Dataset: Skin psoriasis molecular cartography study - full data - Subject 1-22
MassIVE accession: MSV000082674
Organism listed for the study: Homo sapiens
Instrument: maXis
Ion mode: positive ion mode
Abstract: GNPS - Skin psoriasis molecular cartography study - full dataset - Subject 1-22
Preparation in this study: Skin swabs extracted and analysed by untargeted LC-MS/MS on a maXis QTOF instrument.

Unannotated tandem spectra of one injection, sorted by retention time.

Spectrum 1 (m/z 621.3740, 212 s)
* (89.0599 | 19)
* (109.0275 | 33)
* (133.0859 | 100)
* (153.0546 | 41)
* (177.1123 | 52)
* (217.1071 | 18)
* (239.1488 | 39)
* (241.1053 | 23)
* (261.1304 | 37)
* (283.1759 | 44)
* (285.1342 | 23)
* (295.1508 | 19)
* (300.2043 | 20)
* (305.1578 | 51)
* (327.2022 | 40)
* (329.1584 | 18)
* (344.2305 | 19)
* (349.1831 | 55)
* (351.2163 | 26)
* (371.2259 | 28)
* (373.1835 | 20)
* (388.2539 | 31)
* (391.2003 | 19)
* (393.2104 | 85)
* (432.2839 | 34)
* (435.2238 | 20)
* (437.2366 | 67)
* (479.2512 | 22)
* (481.2638 | 51)
* (523.2769 | 28)
* (525.2889 | 45)
* (567.3022 | 43)
* (569.3092 | 25)
* (596.8479 | 23)
* (611.3246 | 41)
* (621.3746 | 38)

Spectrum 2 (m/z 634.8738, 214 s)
* (109.0282 | 70)
* (133.0861 | 100)
* (134.0871 | 24)
* (153.0553 | 52)
* (177.1110 | 73)
* (195.1248 | 54)
* (239.1493 | 92)
* (241.1072 | 52)
* (283.1742 | 71)
* (285.1325 | 43)
* (300.2010 | 44)
* (305.1591 | 38)
* (327.2014 | 81)
* (329.1586 | 34)
* (344.2288 | 84)
* (349.1873 | 46)
* (351.2151 | 66)
* (371.2295 | 48)
* (373.1906 | 27)
* (388.2549 | 69)
* (389.2578 | 26)
* (393.2115 | 82)
* (415.2523 | 38)
* (432.2770 | 69)
* (435.2233 | 32)
* (437.2368 | 87)
* (476.3051 | 48)
* (479.2500 | 29)
* (481.2646 | 59)
* (505.2646 | 24)
* (520.3357 | 38)
* (523.2744 | 39)
* (525.2883 | 28)
* (567.3010 | 44)
* (569.3124 | 30)
* (611.3290 | 67)

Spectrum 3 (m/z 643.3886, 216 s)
* (89.0594 | 30)
* (109.0273 | 47)
* (133.0858 | 100)
* (153.0545 | 61)
* (167.0717 | 45)
* (177.1126 | 47)
* (181.0483 | 62)
* (184.0765 | 35)
* (239.1536 | 52)
* (241.1102 | 34)
* (256.1767 | 37)
* (261.1314 | 61)
* (283.1757 | 43)
* (300.2001 | 38)
* (305.1604 | 45)
* (327.2038 | 73)
* (329.1591 | 38)
* (349.1877 | 86)
* (371.2299 | 32)
* (387.1453 | 55)
* (388.2532 | 36)
* (393.2112 | 99)
* (417.1524 | 89)
* (437.2325 | 58)
* (449.2391 | 32)
* (476.3130 | 36)
* (481.2633 | 85)
* (520.3280 | 35)
* (525.2902 | 58)
* (567.2984 | 35)
* (589.2856 | 31)
* (611.3300 | 65)
* (619.3555 | 36)
* (621.3399 | 31)
* (641.3740 | 46)
* (643.3887 | 67)

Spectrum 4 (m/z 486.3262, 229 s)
* (99.0428 | 8)
* (101.0583 | 11)
* (104.0791 | 10)
* (104.1082 | 9)
* (123.0416 | 8)
* (125.0599 | 8)
* (125.0965 | 20)
* (133.0840 | 38)
* (147.0797 | 8)
* (147.1015 | 10)
* (155.1082 | 13)
* (173.1157 | 12)
* (175.1070 | 8)
* (177.0903 | 10)
* (177.1091 | 18)
* (191.1413 | 10)
* (211.1341 | 9)
* (221.1562 | 14)
* (225.1044 | 9)
* (227.1213 | 11)
* (236.1374 | 8)
* (249.1060 | 9)
* (281.1786 | 11)
* (284.1773 | 9)
* (305.1718 | 10)
* (325.1384 | 11)
* (417.2522 | 11)
* (433.2335 | 10)
* (435.2813 | 16)
* (451.2386 | 11)
* (451.2723 | 17)
* (466.2828 | 12)
* (469.3008 | 11)
* (483.2515 | 16)
* (484.2675 | 19)
* (486.3243 | 100)

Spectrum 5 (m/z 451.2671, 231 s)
* (99.0799 | 2)
* (123.0793 | 2)
* (133.0870 | 2)
* (153.0886 | 2)
* (167.0713 | 2)
* (171.0982 | 3)
* (181.0558 | 2)
* (181.1254 | 3)
* (191.1053 | 5)
* (207.1388 | 2)
* (217.1405 | 3)
* (245.1389 | 8)
* (249.1093 | 2)
* (251.1298 | 4)
* (265.1386 | 2)
* (279.1573 | 3)
* (308.1720 | 2)
* (311.1897 | 2)
* (335.1815 | 3)
* (361.1964 | 2)
* (365.1943 | 2)
* (371.2239 | 2)
* (375.2078 | 2)
* (392.2235 | 2)
* (393.2233 | 2)
* (415.2434 | 3)
* (416.2407 | 2)
* (417.2221 | 3)
* (417.2906 | 2)
* (419.2402 | 2)
* (433.2556 | 9)
* (434.2154 | 2)
* (434.2623 | 3)
* (435.2709 | 6)
* (449.2500 | 28)
* (451.2657 | 100)

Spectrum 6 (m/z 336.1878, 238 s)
* (99.0415 | 6)
* (107.0841 | 8)
* (110.0355 | 5)
* (125.0936 | 8)
* (133.1010 | 5)
* (141.0940 | 5)
* (143.0678 | 8)
* (156.0922 | 7)
* (157.0940 | 5)
* (161.0908 | 6)
* (162.0844 | 5)
* (168.0704 | 9)
* (171.1069 | 5)
* (173.1319 | 6)
* (174.1057 | 5)
* (175.1192 | 7)
* (181.1169 | 5)
* (183.1057 | 5)
* (189.1255 | 5)
* (199.0762 | 5)
* (209.1170 | 9)
* (221.0775 | 9)
* (235.1698 | 12)
* (237.1510 | 5)
* (238.1053 | 5)
* (253.1746 | 8)
* (259.1670 | 6)
* (277.1754 | 5)
* (283.1719 | 7)
* (299.1852 | 5)
* (301.1802 | 9)
* (317.1720 | 10)
* (317.2125 | 12)
* (321.1663 | 6)
* (334.1728 | 7)
* (336.1856 | 100)

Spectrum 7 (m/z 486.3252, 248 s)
* (103.0748 | 19)
* (125.0956 | 4)
* (129.0914 | 4)
* (133.1012 | 3)
* (147.1039 | 8)
* (155.1058 | 3)
* (157.1028 | 3)
* (179.1073 | 2)
* (183.1030 | 5)
* (185.1308 | 3)
* (189.1136 | 2)
* (191.1216 | 4)
* (193.0815 | 2)
* (209.1172 | 3)
* (210.1237 | 3)
* (213.1126 | 4)
* (219.0983 | 3)
* (227.1286 | 4)
* (245.1321 | 3)
* (261.1111 | 10)
* (331.1196 | 2)
* (431.2477 | 2)
* (431.2730 | 2)
* (433.2641 | 3)
* (435.2768 | 3)
* (449.2543 | 4)
* (449.2905 | 4)
* (450.2959 | 2)
* (451.2640 | 4)
* (453.2577 | 4)
* (468.3055 | 2)
* (471.2531 | 3)
* (483.2427 | 3)
* (483.2965 | 3)
* (484.2595 | 5)
* (486.3271 | 100)

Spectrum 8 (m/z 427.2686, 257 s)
* (99.0426 | 49)
* (105.0686 | 31)
* (123.0784 | 32)
* (125.0954 | 53)
* (127.0756 | 33)
* (127.1121 | 40)
* (131.0862 | 35)
* (139.0750 | 39)
* (143.1072 | 96)
* (151.1103 | 33)
* (155.1055 | 27)
* (165.1286 | 33)
* (183.1021 | 35)
* (203.1523 | 29)
* (205.1185 | 27)
* (211.1351 | 41)
* (227.1284 | 30)
* (249.1502 | 32)
* (275.1266 | 78)
* (277.1774 | 28)
* (295.1923 | 31)
* (357.2407 | 28)
* (359.2572 | 29)
* (373.2408 | 59)
* (375.2174 | 32)
* (377.2293 | 44)
* (377.2713 | 54)
* (393.2303 | 58)
* (395.1975 | 30)
* (395.2776 | 31)
* (407.2350 | 34)
* (409.2208 | 74)
* (409.2693 | 57)
* (410.2627 | 28)
* (425.2585 | 65)
* (427.2636 | 100)

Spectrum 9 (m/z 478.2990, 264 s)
* (107.0836 | 17)
* (109.1009 | 21)
* (111.0433 | 16)
* (125.0951 | 23)
* (127.0741 | 24)
* (137.0600 | 28)
* (143.1042 | 17)
* (191.1077 | 17)
* (207.1388 | 23)
* (209.1154 | 22)
* (213.1105 | 16)
* (215.1225 | 15)
* (217.1392 | 21)
* (227.1279 | 58)
* (245.1370 | 37)
* (253.1431 | 17)
* (261.1122 | 21)
* (263.1588 | 15)
* (271.1541 | 30)
* (289.1592 | 16)
* (347.2185 | 16)
* (425.2581 | 20)
* (425.3089 | 25)
* (441.2504 | 40)
* (443.2681 | 98)
* (443.3128 | 21)
* (444.2672 | 34)
* (457.2470 | 22)
* (458.2480 | 20)
* (459.2660 | 71)
* (459.3133 | 38)
* (460.2653 | 31)
* (461.2806 | 35)
* (475.2705 | 39)
* (476.2692 | 44)
* (478.2950 | 100)

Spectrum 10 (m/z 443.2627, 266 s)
* (85.0641 | 25)
* (93.0715 | 31)
* (99.0417 | 43)
* (109.1001 | 46)
* (125.0582 | 30)
* (125.0942 | 46)
* (127.1101 | 32)
* (133.1023 | 34)
* (143.1066 | 87)
* (149.0943 | 46)
* (161.0932 | 28)
* (163.1097 | 28)
* (165.0914 | 25)
* (167.0666 | 25)
* (193.1244 | 29)
* (211.1337 | 37)
* (213.1106 | 30)
* (221.1527 | 30)
* (227.1303 | 42)
* (233.0815 | 25)
* (241.1480 | 40)
* (245.1382 | 33)
* (267.1591 | 31)
* (275.1264 | 31)
* (391.2476 | 56)
* (407.2471 | 32)
* (407.2770 | 26)
* (409.2584 | 100)
* (411.2654 | 40)
* (425.2181 | 48)
* (425.2534 | 42)
* (425.3090 | 32)
* (427.1740 | 30)
* (427.2647 | 31)
* (441.2518 | 50)
* (443.2567 | 87)

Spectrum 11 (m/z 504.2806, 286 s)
* (125.0941 | 14)
* (135.0792 | 12)
* (135.1143 | 7)
* (153.0929 | 8)
* (175.1441 | 8)
* (189.1129 | 18)
* (215.1245 | 6)
* (227.1274 | 100)
* (228.1338 | 6)
* (239.1656 | 6)
* (245.1378 | 36)
* (251.1284 | 6)
* (253.1446 | 6)
* (275.1652 | 12)
* (290.1595 | 7)
* (291.1555 | 7)
* (299.1459 | 28)
* (319.1924 | 7)
* (347.2363 | 7)
* (387.2378 | 9)
* (449.2500 | 7)
* (449.3132 | 6)
* (467.2559 | 9)
* (467.3042 | 8)
* (469.2414 | 89)
* (469.3418 | 7)
* (470.2469 | 38)
* (485.2382 | 6)
* (485.2787 | 19)
* (485.3373 | 8)
* (486.3244 | 7)
* (487.2496 | 22)
* (487.3087 | 7)
* (501.2602 | 10)
* (501.3619 | 7)
* (502.2930 | 9)

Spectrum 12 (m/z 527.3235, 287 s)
* (91.0538 | 42)
* (95.0492 | 44)
* (107.0861 | 98)
* (109.0626 | 48)
* (127.0721 | 41)
* (127.1121 | 48)
* (133.0872 | 100)
* (141.0911 | 48)
* (143.1074 | 81)
* (153.0907 | 49)
* (153.1279 | 54)
* (155.1073 | 45)
* (163.1108 | 63)
* (168.1089 | 48)
* (183.1004 | 56)
* (199.1473 | 44)
* (211.1344 | 52)
* (221.1540 | 48)
* (223.1285 | 72)
* (225.1057 | 44)
* (245.1367 | 53)
* (311.2234 | 49)
* (339.2273 | 43)
* (473.2875 | 56)
* (473.3168 | 46)
* (475.3064 | 42)
* (489.2739 | 43)
* (489.3583 | 62)
* (491.3016 | 75)
* (493.3064 | 69)
* (495.3256 | 58)
* (509.3043 | 43)
* (511.3221 | 50)
* (524.3311 | 52)
* (525.3115 | 90)
* (527.3210 | 81)
